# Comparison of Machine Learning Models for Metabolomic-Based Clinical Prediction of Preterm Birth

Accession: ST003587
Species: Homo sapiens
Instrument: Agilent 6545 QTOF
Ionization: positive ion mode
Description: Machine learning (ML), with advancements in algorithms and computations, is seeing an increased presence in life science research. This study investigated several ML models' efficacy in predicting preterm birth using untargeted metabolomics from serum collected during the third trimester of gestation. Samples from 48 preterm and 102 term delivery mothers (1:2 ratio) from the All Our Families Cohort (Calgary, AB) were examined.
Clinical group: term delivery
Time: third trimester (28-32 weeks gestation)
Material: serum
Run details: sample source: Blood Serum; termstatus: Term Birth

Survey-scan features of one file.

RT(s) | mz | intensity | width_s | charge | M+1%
680 | 552.882 | 1.4e3 | 12 | 2 | 64
680 | 211.111 | 7.6e2 | 4 | - | -
681 | 555.359 | 2.8e3 | 12 | 2 | 64
681 | 509.307 | 1.0e3 | 4 | 1 | 36
681 | 457.821 | 9.7e2 | 12 | 2 | 73
682 | 361.176 | 1.4e3 | 8 | - | -
682 | 321.239 | 9.6e2 | 6 | - | -
683 | 460.299 | 2.5e3 | 12 | 2 | 48
683 | 650.420 | 1.2e3 | 15 | 2 | 75
683 | 693.474 | 7.2e2 | 6 | 1 | 53
683 | 707.489 | 7.1e2 | 10 | 1 | 45
683 | 647.942 | 6.5e2 | 13 | 2 | 82
684 | 524.369 | 4.1e3 | 7 | 1 | 24
684 | 546.351 | 1.3e3 | 7 | 1 | 36
685 | 281.662 | 7.9e2 | 6 | - | -
685 | 271.166 | 6.4e2 | 4 | - | -
686 | 649.447 | 1.4e3 | 6 | 1 | 32
686 | 644.493 | 6.3e2 | 5 | - | -
687 | 479.260 | 2.2e3 | 4 | 1 | 24
687 | 305.245 | 7.2e2 | 6 | - | -
688 | 600.465 | 8.4e2 | 6 | - | -
688 | 350.304 | 1.9e3 | 5 | 1 | 23
689 | 605.421 | 1.5e3 | 6 | - | -
689 | 628.908 | 8.7e2 | 11 | - | -
689 | 533.346 | 2.3e3 | 12 | - | -
690 | 561.395 | 1.7e3 | 6 | 1 | 30
690 | 223.988 | 1.0e3 | 95 | - | -
690 | 531.370 | 7.9e2 | 13 | - | -
690 | 625.928 | 7.3e2 | 12 | - | -
691 | 628.406 | 1.3e3 | 12 | - | -
691 | 533.848 | 1.3e3 | 13 | 2 | 44
691 | 201.975 | 1.2e3 | 90 | - | -
691 | 353.172 | 9.0e2 | 3 | - | -
691 | 556.440 | 8.4e2 | 6 | 1 | 38
691 | 512.413 | 7.6e2 | 7 | - | -
691 | 348.288 | 1.6e3 | 4 | 1 | 27
691 | 315.228 | 1.4e3 | 9 | 1 | 27
691 | 438.286 | 1.3e3 | 12 | 2 | 49
692 | 303.230 | 1.6e3 | 5 | 1 | 22
692 | 530.868 | 1.1e3 | 14 | - | -
692 | 517.369 | 1.8e3 | 6 | 1 | 25
693 | 473.343 | 1.5e3 | 6 | - | -
693 | 233.189 | 9.0e2 | 3 | - | -
695 | 429.317 | 1.3e3 | 7 | - | -
697 | 512.502 | 2.6e3 | 6 | 1 | 31
697 | 385.291 | 7.8e2 | 6 | - | -
697 | 508.855 | 9.5e2 | 12 | 2 | 57
697 | 603.916 | 8.1e2 | 10 | - | -
698 | 325.200 | 1.6e3 | 3 | 1 | 23
698 | 606.393 | 1.5e3 | 14 | 2 | 68
699 | 511.333 | 2.0e3 | 13 | 2 | 49
700 | 331.223 | 1.5e3 | 4 | - | -
702 | 311.218 | 1.2e3 | 4 | - | -
703 | 358.273 | 7.2e2 | 4 | - | -
704 | 493.275 | 2.2e3 | 3 | 1 | 29
706 | 581.902 | 7.6e2 | 11 | - | -
706 | 584.882 | 8.5e2 | 11 | 2 | 42
706 | 385.290 | 8.9e2 | 4 | - | -
707 | 341.265 | 1.3e3 | 5 | - | -
707 | 332.278 | 1.8e3 | 6 | - | -
707 | 486.842 | 6.7e2 | 12 | 2 | 80
707 | 111.116 | 2.8e3 | 3 | - | -
707 | 489.320 | 1.3e3 | 13 | 2 | 52
707 | 371.172 | 6.7e2 | 4 | - | -
708 | 199.169 | 3.9e3 | 4 | 1 | 11
708 | 584.380 | 1.3e3 | 12 | - | -
710 | 313.233 | 1.3e3 | 4 | - | -
710 | 359.150 | 7.6e2 | 3 | - | -
711 | 336.309 | 6.3e2 | 4 | - | -
712 | 297.239 | 2.5e3 | 4 | 1 | 16
714 | 562.367 | 1.1e3 | 12 | 2 | 59
714 | 559.889 | 6.4e2 | 13 | 2 | 73
715 | 329.243 | 1.1e3 | 6 | 1 | 25
716 | 335.150 | 2.9e3 | 4 | 1 | 19
716 | 279.231 | 9.0e2 | 4 | - | -
716 | 352.319 | 6.5e2 | 6 | - | -
716 | 473.286 | 4.5e3 | 4 | 1 | 22
716 | 466.533 | 2.4e3 | 7 | 1 | 31
716 | 496.361 | 2.0e3 | 3 | 1 | 27
717 | 105.953 | 1.8e3 | 93 | - | -
719 | 467.307 | 6.5e2 | 9 | 2 | 62
719 | 658.507 | 6.8e2 | 7 | - | -
720 | 311.254 | 3.1e3 | 7 | - | -
720 | 540.354 | 7.6e2 | 15 | 2 | 57
720 | 635.414 | 6.4e2 | 9 | - | -
721 | 540.533 | 3.5e3 | 7 | 1 | 32
721 | 350.304 | 7.0e2 | 5 | - | -
721 | 614.481 | 8.0e2 | 7 | - | -
722 | 355.280 | 1.5e3 | 9 | - | -
722 | 619.437 | 1.3e3 | 6 | 1 | 33
722 | 327.228 | 1.9e3 | 5 | 1 | 22
722 | 489.353 | 1.4e3 | 4 | 1 | 31
722 | 509.379 | 1.4e3 | 3 | 1 | 24
722 | 663.462 | 7.8e2 | 7 | - | -
722 | 531.364 | 7.7e2 | 2 | - | -
722 | 487.338 | 6.8e2 | 4 | - | -
722 | 343.221 | 6.3e2 | 4 | - | -
723 | 460.362 | 3.7e3 | 4 | 1 | 27
723 | 140.067 | 1.4e3 | 7 | - | -
723 | 527.255 | 1.1e3 | 3 | - | -
723 | 475.301 | 8.6e2 | 3 | 1 | 32
723 | 226.951 | 3.0e3 | 3 | - | -
723 | 326.161 | 1.3e3 | 4 | - | -
723 | 432.330 | 1.1e3 | 3 | 1 | 30
723 | 415.304 | 9.1e2 | 3 | - | -
723 | 570.455 | 8.5e2 | 7 | - | -
723 | 90.976 | 1.6e3 | 3 | - | -
723 | 421.108 | 8.8e2 | 3 | - | -
724 | 537.338 | 9.9e2 | 4 | 1 | 36
724 | 533.380 | 7.7e2 | 4 | - | -
724 | 575.411 | 1.6e3 | 6 | 1 | 32
724 | 795.483 | 7.1e2 | 4 | 1 | 50
724 | 485.111 | 4.7e3 | 3 | 1 | 31
725 | 507.291 | 2.8e3 | 5 | 1 | 24
725 | 508.187 | 9.2e2 | 4 | 1 | 45
725 | 531.383 | 1.7e3 | 7 | 1 | 31
725 | 526.429 | 9.2e2 | 7 | - | -
726 | 530.366 | 1.1e3 | 4 | - | -
727 | 487.358 | 1.4e3 | 7 | 1 | 31
729 | 103.955 | 3.9e3 | 100 | - | -
729 | 123.091 | 2.2e3 | 252 | - | -
729 | 443.332 | 1.3e3 | 8 | - | -
729 | 399.306 | 8.6e2 | 8 | - | -
730 | 118.122 | 1.4e3 | 152 | - | -
730 | 111.020 | 6.3e2 | 104 | - | -
731 | 124.087 | 2.3e3 | 28 | - | -
733 | 329.246 | 3.0e3 | 5 | 1 | 23
733 | 373.210 | 2.7e3 | 5 | 1 | 25
733 | 441.199 | 9.0e2 | 6 | - | -
733 | 518.342 | 7.6e2 | 8 | - | -
735 | 433.254 | 1.0e3 | 3 | - | -
735 | 333.275 | 8.1e2 | 6 | - | -
735 | 509.380 | 6.4e2 | 4 | - | -
736 | 311.150 | 2.7e3 | 5 | 1 | 17
736 | 379.137 | 9.5e2 | 4 | - | -
737 | 520.580 | 1.0e3 | 12 | - | -
738 | 357.238 | 1.1e3 | 5 | - | -
739 | 115.964 | 1.2e3 | 22 | - | -
739 | 467.274 | 1.0e3 | 5 | - | -
739 | 490.351 | 3.5e3 | 4 | 1 | 27
741 | 809.500 | 1.4e3 | 3 | 1 | 42
742 | 429.153 | 1.4e3 | 4 | 1 | 22
742 | 508.579 | 7.7e2 | 9 | - | -
742 | 305.246 | 3.2e3 | 4 | 1 | 22
742 | 140.068 | 1.2e3 | 4 | - | -
742 | 365.160 | 1.0e3 | 4 | - | -
742 | 417.197 | 8.1e2 | 4 | - | -
743 | 349.210 | 1.6e3 | 4 | 1 | 29
743 | 364.164 | 1.5e3 | 4 | - | -
743 | 431.149 | 6.5e2 | 4 | - | -
745 | 140.995 | 1.7e3 | 6 | - | -
745 | 381.203 | 1.1e3 | 6 | - | -
745 | 576.330 | 7.2e2 | 5 | 1 | 44
746 | 186.980 | 2.8e3 | 13 | 1 | 10
746 | 126.967 | 1.0e3 | 5 | - | -
746 | 380.314 | 7.6e2 | 3 | - | -
746 | 357.238 | 1.9e3 | 4 | 1 | 20
746 | 145.954 | 1.9e3 | 13 | - | -
746 | 568.564 | 9.2e2 | 10 | - | -
747 | 99.968 | 2.2e3 | 13 | - | -
747 | 521.309 | 7.1e2 | 5 | - | -
747 | 141.983 | 6.9e2 | 12 | - | -
747 | 100.956 | 1.6e3 | 16 | - | -
747 | 243.883 | 1.2e3 | 6 | - | -
747 | 139.987 | 1.6e3 | 7 | - | -
747 | 85.941 | 9.9e2 | 13 | - | -
747 | 114.956 | 8.8e2 | 14 | - | -
747 | 142.991 | 6.6e2 | 14 | - | -
748 | 682.361 | 4.5e3 | 3 | 1 | 31
748 | 101.964 | 9.0e2 | 13 | - | -
748 | 659.286 | 4.0e3 | 4 | 1 | 30
748 | 548.392 | 1.5e3 | 3 | 1 | 38
749 | 451.301 | 1.0e3 | 3 | - | -
749 | 341.159 | 1.0e3 | 7 | - | -
749 | 525.317 | 2.9e3 | 3 | 1 | 30
749 | 405.153 | 1.6e3 | 7 | - | -
749 | 727.273 | 1.2e3 | 3 | 1 | 37
750 | 140.067 | 2.6e3 | 6 | - | -
750 | 343.221 | 1.3e3 | 3 | - | -
750 | 338.169 | 3.2e3 | 7 | - | -
750 | 226.951 | 3.1e3 | 5 | - | -
750 | 463.337 | 2.3e3 | 5 | 1 | 28
750 | 90.976 | 1.8e3 | 4 | - | -
750 | 489.353 | 1.8e3 | 5 | 1 | 32
750 | 437.192 | 1.6e3 | 8 | - | -
750 | 353.264 | 1.4e3 | 3 | - | -
750 | 513.352 | 1.3e3 | 3 | 1 | 26
750 | 485.320 | 1.3e3 | 3 | - | -
750 | 340.165 | 1.3e3 | 7 | - | -
750 | 559.394 | 1.3e3 | 4 | 1 | 32
750 | 281.247 | 1.2e3 | 4 | - | -
750 | 507.364 | 7.0e2 | 3 | - | -
750 | 557.377 | 2.1e3 | 3 | 1 | 29
750 | 393.197 | 1.2e3 | 3 | - | -
750 | 325.210 | 1.0e3 | 4 | - | -
750 | 707.375 | 9.3e2 | 4 | 1 | 35
750 | 511.335 | 7.8e2 | 4 | - | -
750 | 425.134 | 6.6e2 | 2 | - | -
751 | 561.410 | 1.1e3 | 5 | - | -
751 | 509.319 | 6.5e2 | 4 | - | -
